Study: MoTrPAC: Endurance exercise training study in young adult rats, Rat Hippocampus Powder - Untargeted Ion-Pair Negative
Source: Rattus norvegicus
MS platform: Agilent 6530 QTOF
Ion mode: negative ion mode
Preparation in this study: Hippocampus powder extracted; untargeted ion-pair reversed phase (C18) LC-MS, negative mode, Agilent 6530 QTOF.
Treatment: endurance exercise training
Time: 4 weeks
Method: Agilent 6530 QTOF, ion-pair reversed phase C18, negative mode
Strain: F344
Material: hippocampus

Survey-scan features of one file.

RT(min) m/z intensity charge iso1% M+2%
14.95 911.695 1.5e3 - - -
14.95 340.179 1.5e3 - - -
14.95 1081.637 1.4e3 - - -
14.95 594.259 1.3e3 - - -
14.95 1156.436 1.1e3 - - -
14.97 597.261 3.5e3 1 33 -
14.97 1152.502 2.1e3 - - -
14.97 884.187 1.9e3 1 78 -
14.97 231.926 1.3e3 - - -
14.97 316.897 1.1e3 - - -
15.02 1052.335 4.5e3 - - -
15.02 775.276 4.2e3 - - -
15.02 670.234 3.8e3 - - -
15.02 687.325 3.4e3 - - -
15.02 1115.186 2.6e3 - - -
15.02 861.255 2.2e3 - - -
15.02 1074.318 1.9e3 1 60 -
15.02 544.283 1.7e3 - - -
15.02 657.273 1.6e3 - - -
15.02 552.324 1.3e3 - - -
15.02 665.095 1.3e3 - - -
15.02 402.296 1.3e3 - - -
15.03 656.831 3.1e3 - - -
15.03 297.153 2.5e3 - - -
15.03 667.624 2.5e3 1 52 -
15.03 727.375 1.8e3 1 47 -
15.03 457.236 1.8e3 - - -
15.03 378.240 1.8e3 - - -
15.03 558.295 1.6e3 - - -
15.03 882.531 1.4e3 1 54 -
15.03 475.329 1.2e3 - - -
15.03 660.347 1.1e3 - - -
15.05 591.292 3.8e3 - - -
15.05 401.900 1.4e3 - - -
15.05 1104.133 1.3e3 - - -
15.05 666.298 1.2e3 - - -
15.05 727.643 1.1e3 - - -
15.05 836.256 1.1e3 - - -
15.05 1188.979 1.1e3 - - -
15.06 578.345 4.8e3 1 36 -
15.06 337.205 4.1e3 - - -
15.06 679.245 3.8e3 - - -
15.06 594.132 3.4e3 - - -
15.06 764.222 3.2e3 1 39 -
15.06 679.111 3.1e3 - - -
15.06 362.236 2.8e3 - - -
15.06 764.087 2.8e3 - - -
15.06 1062.017 2.7e3 - - -
15.06 849.065 2.6e3 - - -
15.06 494.332 2.5e3 - - -
15.06 934.041 2.4e3 - - -
15.06 849.201 2.2e3 - - -
15.06 570.328 2.2e3 - - -
15.06 934.176 2.1e3 - - -
15.06 822.612 1.8e3 1 49 -
15.06 425.181 1.7e3 - - -
15.06 1019.018 1.6e3 - - -
15.06 143.991 1.5e3 - - -
15.06 1019.154 1.5e3 - - -
15.06 387.025 1.4e3 - - -
15.06 141.016 1.3e3 - - -
15.06 651.077 1.2e3 - - -
15.06 1189.108 1.2e3 - - -
15.06 728.644 1.1e3 - - -
15.08 826.786 3.1e3 - - -
15.08 730.620 3.0e3 1 66 -
15.08 470.261 2.8e3 - - -
15.08 976.500 2.7e3 - - -
15.08 389.309 2.7e3 - - -
15.08 231.943 1.9e3 - - -
15.08 1104.000 1.5e3 - - -
15.08 599.314 1.4e3 - - -
15.08 797.422 1.3e3 - - -
15.08 568.312 1.3e3 - - -
15.08 663.326 1.2e3 - - -
15.08 566.100 1.2e3 - - -
15.13 470.224 2.9e3 - - -
15.13 711.329 2.4e3 - - -
15.13 540.291 1.7e3 - - -
15.13 727.322 1.7e3 - - -
15.13 629.269 1.6e3 - - -
15.13 708.354 1.5e3 - - -
15.13 537.215 1.4e3 - - -
15.13 508.182 1.3e3 - - -
15.13 628.312 1.3e3 - - -
15.13 981.944 1.1e3 - - -
15.15 544.258 4.6e3 - - -
15.15 956.046 4.4e3 - - -
15.15 834.466 3.4e3 1 51 -
15.15 741.751 3.2e3 - - -
15.15 471.228 1.6e3 - - -
15.15 297.130 1.5e3 - - -
15.15 495.260 1.5e3 - - -
15.15 231.926 1.5e3 - - -
15.15 787.550 1.5e3 - - -
15.15 143.980 1.4e3 - - -
15.15 629.192 1.3e3 - - -
15.15 421.173 1.3e3 - - -
15.15 806.437 1.3e3 - - -
15.15 1068.105 1.3e3 1 46 -
15.15 460.271 1.2e3 - - -
15.15 1017.536 1.2e3 - - -
15.15 453.246 1.1e3 - - -
15.15 1023.409 1.1e3 - - -
15.16 1052.571 4.3e3 1 68 -
15.16 1152.074 4.2e3 1 25 -
15.16 1137.541 3.2e3 1 48 -
15.16 826.722 3.1e3 - - -
15.16 327.171 2.8e3 - - -
15.16 591.246 2.1e3 - - -
15.16 721.279 1.9e3 - - -
15.16 511.257 1.7e3 - - -
15.16 764.028 1.7e3 - - -
15.16 130.934 1.5e3 - - -
15.16 1004.542 1.5e3 - - -
15.16 471.968 1.4e3 - - -
15.16 718.297 1.3e3 - - -
15.16 809.218 1.2e3 - - -
15.16 480.271 1.2e3 - - -
15.16 112.977 1.2e3 - - -
15.21 996.742 3.4e3 - - -
15.21 741.808 3.1e3 - - -
15.21 571.855 2.9e3 - - -
15.21 570.327 2.9e3 - - -
15.21 425.258 2.6e3 - - -
15.21 743.410 2.5e3 - - -
15.21 502.294 1.2e3 - - -
15.21 706.395 1.1e3 - - -
15.23 924.371 4.0e3 1 46 -
15.23 716.253 3.8e3 - - -
15.23 496.314 2.3e3 1 36 -
15.23 432.216 2.2e3 - - -
15.23 130.944 1.6e3 - - -
15.23 607.335 1.6e3 - - -
15.23 659.356 1.4e3 - - -
15.23 602.346 1.2e3 - - -
15.23 554.006 1.1e3 - - -
15.23 632.352 1.1e3 - - -
15.23 805.422 1.1e3 - - -
15.25 923.246 4.8e3 1 38 -
15.25 670.394 4.2e3 1 33 -
15.25 527.337 3.5e3 - - -
15.25 1093.204 3.4e3 1 29 -
15.25 526.296 3.2e3 1 50 -
15.25 1178.179 2.7e3 - - -
15.25 716.258 2.6e3 - - -
15.25 568.324 2.3e3 - - -
15.25 801.234 2.1e3 - - -
15.25 733.228 2.1e3 - - -
15.25 971.187 1.9e3 - - -
15.25 549.320 1.6e3 - - -
15.25 758.345 1.5e3 - - -
15.25 461.319 1.5e3 - - -
15.25 886.215 1.5e3 - - -
15.25 469.286 1.4e3 - - -
15.25 903.183 1.3e3 - - -
15.26 665.341 4.8e3 - - -
15.26 563.272 4.2e3 - - -
15.26 1008.223 3.8e3 1 41 -
15.26 1104.684 3.4e3 1 46 -
15.26 543.326 2.9e3 - - -
15.26 458.349 2.9e3 - - -
15.26 663.368 2.7e3 - - -
15.26 461.291 2.2e3 - - -
15.26 723.385 1.9e3 - - -
15.26 750.320 1.8e3 - - -
15.26 772.362 1.7e3 - - -
15.26 1189.664 1.6e3 - - -
15.26 472.004 1.5e3 - - -
15.26 783.244 1.4e3 - - -
15.26 999.642 1.3e3 - - -
15.26 631.335 1.3e3 - - -
15.26 469.029 1.3e3 - - -
15.26 566.341 1.3e3 - - -
15.26 513.312 1.3e3 - - -
15.26 526.459 1.1e3 - - -
15.28 1004.337 4.9e3 1 37 22
15.28 684.409 3.7e3 - - -
15.28 707.211 1.9e3 - - -
15.28 652.383 1.9e3 - - -
15.28 822.612 1.6e3 - - -
15.28 460.283 1.5e3 - - -
15.28 792.188 1.4e3 - - -
15.28 482.334 1.1e3 - - -
15.28 614.292 1.1e3 - - -
15.28 616.283 1.1e3 - - -
15.30 1075.692 2.7e3 1 51 -
15.30 622.234 2.2e3 1 54 -
15.30 1019.652 2.1e3 - - -
15.30 1117.567 1.6e3 - - -
15.30 1041.633 1.3e3 1 72 -
15.31 970.135 3.4e3 - - -
15.31 534.281 3.3e3 - - -
15.31 1032.588 3.1e3 1 53 -
15.31 528.474 3.0e3 1 35 -
15.31 950.387 2.8e3 1 62 -
15.31 633.353 2.2e3 - - -
15.31 1023.643 2.1e3 1 73 -
15.31 312.177 1.9e3 - - -
15.31 720.404 1.6e3 1 47 -
